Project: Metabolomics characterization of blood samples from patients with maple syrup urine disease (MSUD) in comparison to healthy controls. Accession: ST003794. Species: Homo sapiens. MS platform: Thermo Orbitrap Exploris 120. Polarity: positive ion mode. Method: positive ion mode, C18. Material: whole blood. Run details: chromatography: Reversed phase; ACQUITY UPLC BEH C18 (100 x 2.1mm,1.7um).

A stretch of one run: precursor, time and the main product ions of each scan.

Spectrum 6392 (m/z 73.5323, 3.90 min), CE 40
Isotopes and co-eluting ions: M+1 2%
71.0295 1000 / 62.0243 458 / 71.5301 176 / 55.0548 123 / 72.0283 109 / 61.0108 69 / 62.5250 63 / 56.0500 39 / 63.0231 36 / 57.0342 25 / 53.0190 16 / 55.0187 12 / 58.3498 11 / 62.9903 11

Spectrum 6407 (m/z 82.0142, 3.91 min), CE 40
71.0296 1000 / 62.0243 558 / 82.0142 149 / 55.0548 107 / 80.0348 38 / 53.0190 18 / 78.0376 16 / 56.9654 12

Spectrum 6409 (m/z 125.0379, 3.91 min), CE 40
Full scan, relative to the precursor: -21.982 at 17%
84.9601 1000 / 102.0221 293 / 84.0115 190 / 107.0795 183 / 106.0732 166 / 108.0443 88 / 98.1014 66 / 102.9701 60

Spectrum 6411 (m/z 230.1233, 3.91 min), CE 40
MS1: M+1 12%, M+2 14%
86.9928 1000 / 147.0493 830 / 68.9827 463 / 128.0186 405 / 105.0044 359 / 84.9602 236 / 190.9894 233

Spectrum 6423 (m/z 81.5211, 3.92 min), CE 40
71.0295 1000 / 62.0243 528 / 79.0546 89 / 53.0392 20 / 53.0191 15 / 78.0371 14

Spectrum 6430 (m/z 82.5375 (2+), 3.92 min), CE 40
71.0295 1000 / 62.0243 503 / 71.5302 185 / 72.0282 134 / 100.0245 128 / 55.0548 113 / 62.5250 80 / 63.0230 69 / 80.0348 30 / 82.5373 20 / 101.0257 19 / 53.0191 17 / 78.0373 17 / 50.5164 15 / 118.0349 13 / 102.0214 11

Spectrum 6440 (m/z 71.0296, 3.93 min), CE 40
71.0295 1000 / 55.0548 521 / 62.0242 399 / 57.0578 141 / 53.0025 59 / 63.0234 52 / 62.5248 50 / 53.0390 44

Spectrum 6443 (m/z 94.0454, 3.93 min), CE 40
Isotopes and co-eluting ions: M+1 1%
71.0295 1000 / 62.0243 481 / 72.0282 136 / 82.0141 81 / 63.0230 57 / 80.0346 41 / 78.0374 17 / 53.0192 15 / 67.0547 14

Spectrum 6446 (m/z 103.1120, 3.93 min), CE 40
71.0295 1000 / 62.0243 342 / 100.0248 324 / 82.0142 277 / 58.0658 64 / 60.0813 53 / 80.0361 42 / 95.0496 37 / 101.0253 37 / 77.0390 36 / 61.0848 34 / 83.0153 33 / 80.0954 21 / 53.0387 19

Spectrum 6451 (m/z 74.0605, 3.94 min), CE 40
71.0295 1000 / 74.0604 963 / 62.0243 388 / 71.5300 165 / 72.0281 139 / 62.5250 61 / 63.0229 53 / 57.0339 36 / 56.0500 32 / 58.0291 21 / 53.0192 12

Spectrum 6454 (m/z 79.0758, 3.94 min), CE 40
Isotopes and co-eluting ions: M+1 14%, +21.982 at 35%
53.0392 1000 / 63.9981 333 / 53.0028 237 / 77.0389 170 / 61.0107 98 / 51.0240 89 / 56.9653 74 / 52.0316 66 / 55.7299 66 / 72.0594 59 / 60.9868 55

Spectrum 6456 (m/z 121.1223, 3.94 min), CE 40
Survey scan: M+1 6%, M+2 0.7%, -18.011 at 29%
65.0391 1000 / 93.0700 979 / 107.0729 828 / 104.0582 822 / 107.0269 734 / 98.0228 678 / 91.0539 554 / 88.0959 531 / 105.0699 520

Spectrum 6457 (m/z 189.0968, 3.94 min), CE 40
86.9930 1000 / 105.0033 801 / 68.9826 544 / 147.0496 392 / 87.9937 125 / 106.0042 93 / 69.9834 66 / 123.0134 62 / 165.0609 60 / 148.0516 60 / 129.0408 29 / 129.0204 24 / 107.0013 20 / 147.0759 16 / 147.0269 16 / 70.9799 14 / 88.9914 13 / 166.0621 13

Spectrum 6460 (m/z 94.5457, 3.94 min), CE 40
71.0295 1000 / 62.0243 511 / 72.0282 188 / 82.0141 93 / 63.0228 84 / 80.0348 31 / 83.0149 17 / 78.0372 16 / 67.0546 15 / 53.0190 14 / 84.0113 13

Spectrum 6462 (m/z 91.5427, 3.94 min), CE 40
73.0471 1000 / 82.0142 407 / 65.0391 394 / 71.0297 358 / 72.9367 110 / 62.0240 91 / 66.0219 78 / 80.0348 72 / 56.9653 71 / 84.0123 63 / 74.0472 59

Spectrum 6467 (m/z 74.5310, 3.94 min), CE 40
71.5301 1000 / 72.0282 890 / 62.5248 401 / 63.0230 294 / 56.0500 149 / 71.0296 149 / 57.0339 108 / 58.0297 79 / 62.0241 70 / 72.5291 68 / 62.0418 49 / 54.0771 48 / 56.9653 47

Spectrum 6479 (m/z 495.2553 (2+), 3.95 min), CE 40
84.0811 1000 / 129.1023 736 / 70.0655 582 / 86.0968 544 / 120.0806 272 / 84.0442 234 / 104.0534 191 / 114.0524 126 / 207.1113 117 / 868.6925 108 / 80.1520 105 / 480.4003 103

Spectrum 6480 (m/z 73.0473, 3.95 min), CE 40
71.0295 1000 / 62.0243 449 / 73.0472 263 / 71.5303 151 / 55.0547 145 / 61.0108 58 / 62.5252 48 / 56.0501 32 / 56.0585 18 / 62.9901 16 / 57.0341 13 / 53.0190 12

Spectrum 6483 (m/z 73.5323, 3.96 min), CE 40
71.0295 1000 / 62.0243 398 / 71.5303 154 / 72.0282 133 / 55.0547 127 / 62.5248 57 / 61.0107 55 / 63.0232 42 / 56.0501 33 / 62.9902 16 / 55.0184 14 / 50.5168 14 / 53.0194 13 / 57.0342 13 / 66.8997 11 / 73.5322 11 / 56.0584 10

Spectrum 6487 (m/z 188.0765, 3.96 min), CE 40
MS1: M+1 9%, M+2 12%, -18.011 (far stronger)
86.9930 1000 / 105.0034 747 / 68.9826 522 / 147.0499 378 / 146.0597 115 / 128.0187 112 / 123.0137 65 / 118.0646 64 / 165.0623 55 / 129.0395 46 / 146.0303 42 / 110.0087 37 / 100.0243 32 / 144.0801 31 / 82.0141 30 / 87.9937 24 / 147.0249 19 / 170.0627 17

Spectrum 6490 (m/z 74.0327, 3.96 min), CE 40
71.0295 1000 / 62.0243 380 / 71.5301 154 / 72.0283 144 / 62.5251 69 / 63.0231 49 / 57.0340 42 / 56.0499 42 / 53.0192 19 / 58.0295 16 / 56.0581 11

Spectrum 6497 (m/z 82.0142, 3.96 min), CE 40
71.0295 1000 / 62.0243 584 / 82.0141 152 / 55.0548 99 / 80.0347 33 / 53.0191 19 / 56.9654 16 / 78.0371 16

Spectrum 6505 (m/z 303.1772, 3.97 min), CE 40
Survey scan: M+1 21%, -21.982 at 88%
303.1773 1000 / 218.9833 510 / 200.9732 189 / 261.0309 114 / 190.9885 90 / 219.9846 73 / 172.9786 71 / 262.0307 49 / 214.9512 42 / 201.9755 38 / 111.1168 32 / 173.9804 30 / 243.0226 27

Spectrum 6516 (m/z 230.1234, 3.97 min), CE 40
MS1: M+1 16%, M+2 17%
147.0500 1000 / 86.9926 859 / 105.0037 582 / 68.9822 482 / 128.0188 319 / 84.9603 316 / 208.0559 219 / 50.9854 165 / 224.9308 151

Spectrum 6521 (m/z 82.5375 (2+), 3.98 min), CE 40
71.0295 1000 / 62.0243 544 / 71.5302 194 / 72.0282 148 / 55.0548 127 / 100.0245 122 / 62.5250 103 / 63.0229 67 / 80.0348 30 / 101.0256 20 / 82.5375 19 / 50.5165 18 / 78.0370 15 / 73.5325 14 / 53.0191 14 / 118.0345 14 / 102.0215 13

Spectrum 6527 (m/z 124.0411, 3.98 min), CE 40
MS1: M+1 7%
124.0393 1000 / 102.0220 754 / 101.0259 689 / 83.0153 498 / 106.0731 493 / 107.0796 360 / 84.0115 327 / 119.0362 172 / 80.0494 167 / 101.0111 150 / 105.0671 141 / 97.0964 109 / 100.0253 107

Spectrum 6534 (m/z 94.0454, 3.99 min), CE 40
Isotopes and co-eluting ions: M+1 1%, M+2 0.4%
71.0295 1000 / 62.0243 454 / 72.0282 156 / 82.0141 69 / 63.0230 59 / 80.0348 38 / 78.0371 18 / 67.0548 14 / 53.0191 12

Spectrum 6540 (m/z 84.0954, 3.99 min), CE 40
72.0282 1000 / 63.0230 434 / 56.0582 43 / 56.0498 38 / 53.0026 38 / 81.0332 36 / 55.0550 29 / 54.0179 18 / 79.0358 13 / 62.0244 13

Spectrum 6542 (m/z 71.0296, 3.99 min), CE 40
71.0296 1000 / 55.0549 519 / 62.0243 479 / 57.0578 141 / 62.5251 67 / 55.0185 52 / 68.9354 41 / 54.1438 35

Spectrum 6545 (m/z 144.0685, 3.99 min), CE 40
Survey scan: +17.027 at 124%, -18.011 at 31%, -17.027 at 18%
117.0397 1000 / 68.9825 665 / 84.9599 594 / 135.0495 487 / 86.9927 462 / 99.0297 279 / 98.0959 260 / 121.9659 237 / 60.9959 230 / 115.0255 203 / 139.8512 184 / 97.0128 168 / 51.0274 133

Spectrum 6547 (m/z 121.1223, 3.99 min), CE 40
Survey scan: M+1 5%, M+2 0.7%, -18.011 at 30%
93.0706 1000 / 107.0271 969 / 107.0723 927 / 98.0223 832 / 91.0547 828 / 103.0544 790 / 79.0538 674

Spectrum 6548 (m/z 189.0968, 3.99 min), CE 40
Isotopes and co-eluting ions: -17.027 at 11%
86.9929 1000 / 105.0033 805 / 68.9825 546 / 147.0498 361 / 87.9939 127 / 106.0042 100 / 148.0516 74 / 69.9833 72 / 165.0594 61 / 123.0135 60 / 129.0391 26 / 88.9903 23 / 147.0246 20 / 130.0169 19 / 129.0196 18 / 128.0190 15 / 107.0002 13 / 166.0614 12

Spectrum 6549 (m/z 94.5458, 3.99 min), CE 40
71.0295 1000 / 62.0243 542 / 72.0282 208 / 63.0229 93 / 82.0141 91 / 80.0346 35 / 67.0549 16 / 53.0192 16 / 84.0116 15 / 83.0149 15 / 78.0373 11

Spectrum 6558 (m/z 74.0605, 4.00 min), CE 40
74.0604 1000 / 71.0295 868 / 62.0243 317 / 71.5299 169 / 72.0281 133 / 62.5249 49 / 63.0232 36 / 56.0501 33 / 57.0340 24 / 58.0295 15 / 50.5168 14

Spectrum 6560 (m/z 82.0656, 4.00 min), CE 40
71.0295 1000 / 62.0242 500 / 55.0547 99 / 80.0347 33 / 78.0371 17 / 53.0189 15 / 56.9653 11

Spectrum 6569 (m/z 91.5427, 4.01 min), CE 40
73.0471 1000 / 82.0141 390 / 65.0389 332 / 71.0299 276 / 56.9655 117 / 62.0243 115 / 72.9376 102 / 83.0150 95 / 84.0116 76 / 80.0369 67 / 58.9994 58

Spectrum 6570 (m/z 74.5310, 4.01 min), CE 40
71.5302 1000 / 72.0283 888 / 62.5248 349 / 63.0232 259 / 56.0500 240 / 71.0294 187 / 57.0340 181 / 58.0293 100 / 56.0579 51

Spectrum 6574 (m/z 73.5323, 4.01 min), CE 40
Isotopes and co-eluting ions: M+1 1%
71.0295 1000 / 62.0243 404 / 71.5301 189 / 55.0548 148 / 72.0282 134 / 62.5250 70 / 61.0108 69 / 56.0501 38 / 63.0232 35 / 57.0341 24 / 50.5167 22 / 56.0582 15 / 57.1494 11

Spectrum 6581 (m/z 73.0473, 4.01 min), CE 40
71.0295 1000 / 62.0243 401 / 73.0473 239 / 55.0547 146 / 71.5302 135 / 62.5247 51 / 61.0110 41 / 56.0502 34 / 57.0344 20 / 56.0582 15 / 50.5168 14 / 53.0194 12 / 57.3258 11 / 62.9900 11 / 70.6947 10

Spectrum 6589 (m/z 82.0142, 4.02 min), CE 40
71.0295 1000 / 62.0243 596 / 82.0141 151 / 55.0547 105 / 80.0346 32 / 53.0191 20 / 56.9654 12 / 78.0374 11

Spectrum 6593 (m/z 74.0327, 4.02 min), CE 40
71.0295 1000 / 62.0243 412 / 71.5300 175 / 72.0281 158 / 62.5252 64 / 63.0231 52 / 57.0339 32 / 56.0501 30 / 50.5169 22

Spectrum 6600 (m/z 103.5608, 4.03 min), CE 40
71.0295 1000 / 62.0244 356 / 100.0246 335 / 82.0142 236 / 72.0286 115 / 58.0659 58 / 60.0814 54 / 101.0252 54 / 95.0489 44 / 80.0357 43 / 83.0155 42 / 77.0393 38 / 63.0236 35 / 84.9604 35 / 84.0119 29 / 61.0849 29 / 78.0367 25

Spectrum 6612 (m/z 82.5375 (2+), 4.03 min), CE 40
71.0295 1000 / 62.0243 481 / 71.5301 194 / 55.0548 147 / 72.0282 144 / 100.0245 121 / 62.5249 85 / 63.0229 63 / 80.0348 33 / 82.5377 20 / 101.0255 18 / 78.0371 18 / 118.0350 15 / 50.5165 14 / 102.0219 13 / 53.0190 12 / 73.5322 12

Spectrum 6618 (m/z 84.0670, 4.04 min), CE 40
72.0283 1000 / 63.0230 431 / 81.0330 48 / 56.0501 39 / 56.0582 39 / 53.0029 38 / 56.9652 21 / 67.0548 15 / 79.0357 13 / 71.0293 11 / 57.0702 11

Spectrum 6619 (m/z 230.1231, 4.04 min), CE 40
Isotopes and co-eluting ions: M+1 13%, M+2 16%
86.9929 1000 / 147.0496 857 / 68.9825 636 / 105.0040 613 / 128.0184 396 / 84.9601 317 / 110.0087 205 / 119.9884 173

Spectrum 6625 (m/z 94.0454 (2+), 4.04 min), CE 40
71.0295 1000 / 62.0243 517 / 71.5302 193 / 72.0282 142 / 62.5250 87 / 82.0141 82 / 100.0245 75 / 63.0229 65 / 80.0349 32 / 82.5375 23 / 73.5325 18 / 50.5164 16 / 78.0371 15 / 53.0191 14 / 101.0261 12 / 67.0547 11

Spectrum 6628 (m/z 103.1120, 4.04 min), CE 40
71.0295 1000 / 100.0245 316 / 62.0243 313 / 82.0141 257 / 80.0353 71 / 60.0812 68 / 84.9601 50 / 58.0658 41 / 95.0496 31 / 101.0259 31 / 53.0392 29 / 61.0848 27 / 83.0153 27

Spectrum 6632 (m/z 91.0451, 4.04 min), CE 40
73.0472 1000 / 56.9654 437 / 82.0142 355 / 71.0293 277 / 65.0392 244 / 62.0243 113 / 66.0222 81 / 70.0133 79 / 79.0188 72 / 59.0493 52 / 88.0039 46

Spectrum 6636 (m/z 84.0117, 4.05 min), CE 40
72.0282 1000 / 63.0229 363 / 84.0116 99 / 81.0335 49 / 56.0582 41 / 56.0500 35 / 53.0029 30 / 55.0548 27 / 54.0183 21 / 67.0546 14 / 56.9652 11

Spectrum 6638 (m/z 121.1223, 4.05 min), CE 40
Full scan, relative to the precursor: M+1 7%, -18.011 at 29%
93.0697 1000 / 107.0734 683 / 65.0389 635 / 53.0391 565 / 105.0708 563 / 104.0572 546 / 70.9868 424 / 58.0637 395

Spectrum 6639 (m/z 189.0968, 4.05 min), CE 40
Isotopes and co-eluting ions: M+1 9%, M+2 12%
86.9930 1000 / 105.0034 780 / 68.9826 533 / 147.0498 341 / 87.9939 133 / 106.0045 95 / 148.0506 64 / 123.0139 58 / 165.0598 57 / 69.9833 46 / 129.0401 34 / 88.9903 23 / 147.0247 22 / 129.0197 20 / 86.0970 20 / 130.0160 18 / 149.0468 18 / 147.0063 17

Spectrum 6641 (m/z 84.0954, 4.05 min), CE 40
72.0282 1000 / 63.0230 449 / 81.0335 48 / 56.0580 44 / 56.0500 42 / 53.0028 38 / 56.9656 22 / 55.0547 17 / 79.0360 12 / 54.0179 12

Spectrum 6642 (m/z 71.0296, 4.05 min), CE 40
71.0296 1000 / 62.0244 389 / 55.0548 352 / 57.0579 80 / 63.0230 57 / 62.5250 35

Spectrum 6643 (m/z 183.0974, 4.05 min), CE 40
105.0335 1000 / 113.9636 246 / 100.0238 72 / 141.9582 69 / 56.9427 66 / 77.0389 65 / 97.9687 65 / 106.0372 59 / 82.0144 54 / 117.0393 50 / 95.0490 47 / 72.9376 44 / 58.9983 40 / 119.9876 36 / 159.9688 30 / 119.0554 29 / 99.0290 25 / 131.9738 25

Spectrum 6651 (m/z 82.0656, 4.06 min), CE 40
71.0295 1000 / 62.0243 519 / 55.0548 99 / 80.0348 31 / 78.0372 15 / 53.0190 13

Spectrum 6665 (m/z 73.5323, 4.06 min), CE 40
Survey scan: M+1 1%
71.0295 1000 / 62.0243 440 / 71.5301 162 / 55.0548 116 / 72.0282 97 / 62.5250 61 / 61.0108 56 / 63.0231 34 / 56.0497 24 / 57.0344 16 / 53.0194 15 / 62.9901 14 / 73.5319 14

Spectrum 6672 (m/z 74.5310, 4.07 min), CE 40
71.5303 1000 / 72.0281 993 / 62.5249 347 / 63.0228 273 / 56.0501 196 / 71.0295 134 / 57.0339 102 / 62.0244 82 / 56.0580 69 / 58.0293 64 / 56.9654 62

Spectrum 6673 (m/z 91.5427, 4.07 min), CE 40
73.0471 1000 / 82.0141 502 / 65.0388 326 / 71.0295 232 / 56.9653 118 / 72.9375 101 / 62.0242 87 / 70.9976 62 / 74.0467 61 / 85.0852 56 / 52.9633 47

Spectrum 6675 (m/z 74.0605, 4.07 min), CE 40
74.0604 1000 / 71.0295 968 / 62.0243 392 / 71.5301 194 / 72.0283 156 / 62.5251 68 / 63.0230 65 / 56.0498 29 / 57.0340 22 / 50.5166 16 / 58.0291 14

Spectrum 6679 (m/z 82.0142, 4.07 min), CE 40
71.0295 1000 / 62.0243 576 / 82.0141 156 / 55.0547 94 / 80.0346 32 / 53.0191 16 / 78.0375 13
